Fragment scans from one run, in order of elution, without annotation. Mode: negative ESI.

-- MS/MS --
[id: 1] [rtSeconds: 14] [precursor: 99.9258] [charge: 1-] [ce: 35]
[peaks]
59.013 100

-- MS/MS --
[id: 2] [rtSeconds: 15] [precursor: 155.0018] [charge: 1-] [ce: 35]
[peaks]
59.013 100

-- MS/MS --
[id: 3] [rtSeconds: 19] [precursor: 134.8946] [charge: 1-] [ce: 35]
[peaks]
99.925 100; 134.894 99; 92.026 16; 93.034 10; 76.970 10; 41.998 9
65.014 8; 110.913 7; 79.957 6

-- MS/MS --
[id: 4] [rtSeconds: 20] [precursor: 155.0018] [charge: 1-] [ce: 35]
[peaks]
59.013 100

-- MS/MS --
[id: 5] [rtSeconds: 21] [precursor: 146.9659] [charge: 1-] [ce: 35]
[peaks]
61.988 100

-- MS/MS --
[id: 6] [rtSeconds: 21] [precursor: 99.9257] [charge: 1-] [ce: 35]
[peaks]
59.013 100

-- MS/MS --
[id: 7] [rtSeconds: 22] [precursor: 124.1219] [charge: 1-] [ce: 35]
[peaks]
124.121 100; 41.998 33; 66.035 7; 94.029 5; 77.073 4

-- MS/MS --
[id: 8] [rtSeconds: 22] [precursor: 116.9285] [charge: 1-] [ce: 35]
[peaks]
99.925 100; 116.928 58; 59.013 2

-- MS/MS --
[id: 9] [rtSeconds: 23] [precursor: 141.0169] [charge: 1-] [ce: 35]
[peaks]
59.013 100

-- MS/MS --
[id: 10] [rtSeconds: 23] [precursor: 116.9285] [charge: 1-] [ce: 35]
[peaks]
100.925 100; 59.013 26; 60.975 2; 73.029 2; 71.050 2

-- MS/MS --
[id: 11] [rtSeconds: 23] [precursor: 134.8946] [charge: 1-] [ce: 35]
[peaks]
134.894 100; 99.925 59; 92.026 16; 65.014 7; 93.034 7; 76.970 5
107.978 5; 49.065 4; 71.883 4; 92.029 4

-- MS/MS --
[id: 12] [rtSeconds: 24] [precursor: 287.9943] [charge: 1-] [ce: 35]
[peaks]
59.013 100; 203.972 4; 143.951 3

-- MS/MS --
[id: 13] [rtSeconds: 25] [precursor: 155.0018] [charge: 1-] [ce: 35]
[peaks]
59.013 100

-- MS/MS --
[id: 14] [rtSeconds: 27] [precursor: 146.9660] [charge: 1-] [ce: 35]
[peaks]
61.988 100

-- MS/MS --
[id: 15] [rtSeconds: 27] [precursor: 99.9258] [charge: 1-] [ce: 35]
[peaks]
59.013 100

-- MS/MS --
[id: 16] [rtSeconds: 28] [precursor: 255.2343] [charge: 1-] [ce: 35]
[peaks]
255.233 100; 154.947 7; 59.013 4; 172.958 3; 61.988 2; 79.957 1
219.845 1; 44.998 1; 116.928 1; 77.916 1

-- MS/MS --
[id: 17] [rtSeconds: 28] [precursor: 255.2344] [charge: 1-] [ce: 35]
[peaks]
116.928 100; 61.988 50; 59.013 49; 238.950 42; 155.946 21; 238.971 21
198.022 18; 93.047 17; 68.960 16

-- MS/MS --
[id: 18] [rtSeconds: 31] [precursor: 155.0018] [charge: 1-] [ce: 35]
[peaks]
59.013 100

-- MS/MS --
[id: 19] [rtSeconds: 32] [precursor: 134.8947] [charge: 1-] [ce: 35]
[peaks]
134.894 100; 99.925 66; 92.026 18; 65.014 11; 79.957 10; 80.965 10
76.970 8; 75.008 5; 101.885 5; 102.931 5; 80.104 5; 125.094 5
42.987 5; 82.874 5

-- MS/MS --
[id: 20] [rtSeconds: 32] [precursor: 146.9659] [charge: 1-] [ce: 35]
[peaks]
61.988 100

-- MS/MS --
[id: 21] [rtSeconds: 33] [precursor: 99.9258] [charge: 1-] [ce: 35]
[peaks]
59.013 100

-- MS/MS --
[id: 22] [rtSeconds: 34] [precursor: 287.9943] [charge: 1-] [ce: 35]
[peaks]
59.013 100; 143.951 3; 203.972 3

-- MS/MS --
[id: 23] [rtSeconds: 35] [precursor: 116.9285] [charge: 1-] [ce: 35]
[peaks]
100.925 100; 59.013 27; 73.029 3; 60.975 2; 71.050 2

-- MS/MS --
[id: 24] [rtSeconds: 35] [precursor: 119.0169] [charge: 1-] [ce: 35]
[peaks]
59.013 100

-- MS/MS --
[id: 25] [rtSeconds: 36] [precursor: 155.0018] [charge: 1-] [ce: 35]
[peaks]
59.013 100

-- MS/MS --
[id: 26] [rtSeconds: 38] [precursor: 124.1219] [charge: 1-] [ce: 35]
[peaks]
124.121 100; 41.998 35; 61.988 13; 66.035 7; 122.024 7; 59.995 6
79.957 6

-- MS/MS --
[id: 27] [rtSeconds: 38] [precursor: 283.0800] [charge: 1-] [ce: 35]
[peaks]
283.079 100; 268.056 31; 59.013 22; 61.988 13; 203.797 9; 183.011 9
109.995 9; 106.906 7

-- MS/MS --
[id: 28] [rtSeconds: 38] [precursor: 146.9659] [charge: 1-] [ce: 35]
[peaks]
61.988 100

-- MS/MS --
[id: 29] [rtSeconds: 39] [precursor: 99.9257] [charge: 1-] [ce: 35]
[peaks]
59.013 100

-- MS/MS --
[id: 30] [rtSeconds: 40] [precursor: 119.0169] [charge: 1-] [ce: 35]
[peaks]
59.013 100

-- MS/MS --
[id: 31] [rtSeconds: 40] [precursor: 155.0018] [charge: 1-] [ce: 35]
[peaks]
59.013 100

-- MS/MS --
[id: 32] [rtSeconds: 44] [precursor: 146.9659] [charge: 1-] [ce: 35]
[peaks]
61.988 100

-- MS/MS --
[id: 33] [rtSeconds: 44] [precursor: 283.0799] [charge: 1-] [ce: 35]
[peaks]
283.079 100; 268.056 33; 59.013 23; 61.988 12; 80.965 12; 53.025 9
144.163 9; 261.121 9

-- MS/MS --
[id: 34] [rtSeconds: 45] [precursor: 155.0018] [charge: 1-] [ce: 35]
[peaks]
59.013 100

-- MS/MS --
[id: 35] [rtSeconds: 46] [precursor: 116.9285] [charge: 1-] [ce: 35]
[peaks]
99.925 100; 116.928 57; 59.013 2

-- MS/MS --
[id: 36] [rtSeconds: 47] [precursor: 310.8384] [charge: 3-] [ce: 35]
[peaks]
310.838 100; 266.848 73; 183.011 72; 184.019 22; 78.918 17; 80.916 17
186.922 11; 184.924 10; 292.827 6; 158.927 6; 231.021 5; 156.929 5

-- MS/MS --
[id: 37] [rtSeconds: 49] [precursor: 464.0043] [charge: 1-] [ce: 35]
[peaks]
320.084 100; 305.061 70; 384.046 29; 288.058 14; 183.037 8; 285.055 5
321.087 4; 268.052 4; 306.064 3; 182.029 2; 277.066 2

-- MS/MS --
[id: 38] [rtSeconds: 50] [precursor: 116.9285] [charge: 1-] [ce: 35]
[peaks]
99.925 100; 116.928 59; 59.013 2

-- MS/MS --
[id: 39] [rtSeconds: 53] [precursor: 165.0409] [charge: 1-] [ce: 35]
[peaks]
74.990 100; 149.009 91; 93.001 33; 91.022 23; 165.040 11; 59.967 6
73.011 3

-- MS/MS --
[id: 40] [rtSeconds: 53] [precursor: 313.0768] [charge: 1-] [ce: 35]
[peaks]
91.022 100; 74.990 21; 93.001 11

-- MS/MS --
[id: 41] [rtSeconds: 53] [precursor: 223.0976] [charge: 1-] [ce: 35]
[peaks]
74.990 100; 93.001 36; 149.009 32; 161.097 7; 59.967 7; 206.996 4
59.013 3

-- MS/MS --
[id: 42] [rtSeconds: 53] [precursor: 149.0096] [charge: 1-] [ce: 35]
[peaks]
74.990 100; 149.009 58; 93.001 43; 59.967 10; 57.975 5; 89.024 2

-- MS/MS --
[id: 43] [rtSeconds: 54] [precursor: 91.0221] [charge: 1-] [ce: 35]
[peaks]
74.990 100; 59.967 92; 91.022 13

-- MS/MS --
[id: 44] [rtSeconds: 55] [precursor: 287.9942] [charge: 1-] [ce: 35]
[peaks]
59.013 100; 143.951 3; 203.972 3

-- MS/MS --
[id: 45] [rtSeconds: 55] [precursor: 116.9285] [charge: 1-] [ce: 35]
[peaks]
99.925 100; 116.928 61

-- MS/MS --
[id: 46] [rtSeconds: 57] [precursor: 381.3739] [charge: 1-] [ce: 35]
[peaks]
381.373 100; 96.960 1

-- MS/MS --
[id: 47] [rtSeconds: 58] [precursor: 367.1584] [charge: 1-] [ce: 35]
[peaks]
96.960 100; 367.158 14

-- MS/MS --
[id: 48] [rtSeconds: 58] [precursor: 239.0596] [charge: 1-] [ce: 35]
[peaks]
74.990 100; 224.028 71; 91.022 62; 75.990 30; 92.021 21; 93.001 19
150.009 9; 149.009 9; 75.994 8; 92.025 8; 94.000 8; 223.028 5
59.967 4; 230.104 3

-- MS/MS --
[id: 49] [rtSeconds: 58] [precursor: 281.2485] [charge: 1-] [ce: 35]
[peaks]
281.248 100; 281.285 1; 281.211 1; 281.219 1

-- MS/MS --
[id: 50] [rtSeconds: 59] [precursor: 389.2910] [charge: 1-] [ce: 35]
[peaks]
59.013 100

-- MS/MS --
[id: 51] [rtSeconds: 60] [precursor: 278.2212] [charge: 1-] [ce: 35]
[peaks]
278.220 100; 211.943 94; 270.898 81; 141.044 76; 92.075 76; 94.091 72
91.950 66

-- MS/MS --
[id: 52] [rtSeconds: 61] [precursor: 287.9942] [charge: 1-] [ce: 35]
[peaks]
59.013 100; 143.951 4

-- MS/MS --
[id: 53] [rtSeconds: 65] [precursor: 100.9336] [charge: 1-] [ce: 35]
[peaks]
59.013 100; 100.933 12; 83.930 7; 60.017 5

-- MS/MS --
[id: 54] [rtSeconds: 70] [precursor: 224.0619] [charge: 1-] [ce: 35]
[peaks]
96.960 100; 79.957 5; 224.061 3; 74.990 2

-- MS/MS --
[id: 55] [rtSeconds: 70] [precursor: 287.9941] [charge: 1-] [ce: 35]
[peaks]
59.013 100; 60.017 12

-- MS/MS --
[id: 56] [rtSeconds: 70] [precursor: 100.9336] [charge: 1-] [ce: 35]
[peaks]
59.013 100; 100.933 11; 83.930 7; 60.017 5

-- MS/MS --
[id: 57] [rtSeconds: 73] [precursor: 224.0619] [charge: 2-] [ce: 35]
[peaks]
96.960 100; 224.061 54; 351.162 8; 98.955 4; 79.957 3; 352.166 2

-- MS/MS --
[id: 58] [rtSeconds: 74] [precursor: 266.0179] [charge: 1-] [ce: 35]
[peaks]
79.957 100; 123.008 35; 96.960 9; 136.016 7; 151.040 6; 137.060 5
138.064 5; 95.013 4; 59.014 2; 71.014 2; 124.016 2

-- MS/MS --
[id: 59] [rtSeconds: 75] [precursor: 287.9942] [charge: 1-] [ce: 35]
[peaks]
59.013 100; 143.951 4; 203.972 3

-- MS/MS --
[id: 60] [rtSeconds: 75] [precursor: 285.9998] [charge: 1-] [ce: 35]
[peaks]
59.013 100; 96.960 6; 141.957 5

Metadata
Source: Homo sapiens
Instrument: Thermo Orbitrap Fusion Lumos Tribrid
This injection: material: bone marrow serum; clinical group: leukemia, long-term responder to CD19 CAR T therapy; method: HILIC negative; treatment: CD19 CAR T cell therapy; time: day 28 after CAR T infusion; outcome: Long-term responders
Study: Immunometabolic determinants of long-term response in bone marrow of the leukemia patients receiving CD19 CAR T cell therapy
